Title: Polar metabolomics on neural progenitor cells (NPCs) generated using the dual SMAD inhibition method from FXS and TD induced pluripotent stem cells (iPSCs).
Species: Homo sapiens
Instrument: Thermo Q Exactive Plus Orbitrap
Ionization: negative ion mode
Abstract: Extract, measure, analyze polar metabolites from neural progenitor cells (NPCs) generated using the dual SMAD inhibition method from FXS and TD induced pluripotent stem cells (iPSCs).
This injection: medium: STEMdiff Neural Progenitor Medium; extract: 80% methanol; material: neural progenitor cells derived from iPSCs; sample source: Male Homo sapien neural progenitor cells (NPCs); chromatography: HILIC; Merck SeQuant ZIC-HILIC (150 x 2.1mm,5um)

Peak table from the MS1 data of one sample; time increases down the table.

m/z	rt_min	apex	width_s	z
124.058	10.38	1.8e5	7	-
100.998	10.38	1.7e5	6	-
129.044	10.38	1.6e5	19	-
209.067	10.38	1.5e5	9	-
119.035	10.40	2.9e5	9	-
227.068	10.40	2.6e5	17	-
106.043	10.40	2.4e5	7	-
88.003	10.40	2.1e5	69	-
204.052	10.40	2.1e5	6	-
131.043	10.40	1.9e5	20	-
249.089	10.40	1.8e5	16	-
149.008	10.40	1.8e5	7	-
148.070	10.40	1.4e5	10	-
106.036	10.43	2.3e5	14	-
175.025	10.43	1.7e5	11	-
289.068	10.45	8.8e5	9	1
136.961	10.45	1.9e5	20	-
271.057	10.46	3.0e5	9	1
216.915	10.47	2.4e5	19	-
158.924	10.47	1.6e5	6	-
220.899	10.47	1.6e5	19	-
336.887	10.48	3.4e5	22	-
314.880	10.48	2.8e5	20	-
393.073	10.48	2.5e5	10	1
292.924	10.48	2.3e5	19	-
134.054	10.50	2.3e5	32	-
434.864	10.50	2.3e5	20	-
238.910	10.50	1.8e5	19	-
195.007	10.52	1.3e6	10	-
356.862	10.52	2.4e5	22	-
143.070	10.52	2.2e5	76	-
150.969	10.52	2.0e5	7	-
151.025	10.52	1.9e5	6	-
181.051	10.52	1.8e5	7	-
201.041	10.52	1.6e5	6	-
253.121	10.52	1.5e5	27	-
154.025	10.52	1.5e5	9	-
126.055	10.52	1.4e5	7	-
338.067	10.53	6.7e5	10	1
434.852	10.53	1.4e5	23	-
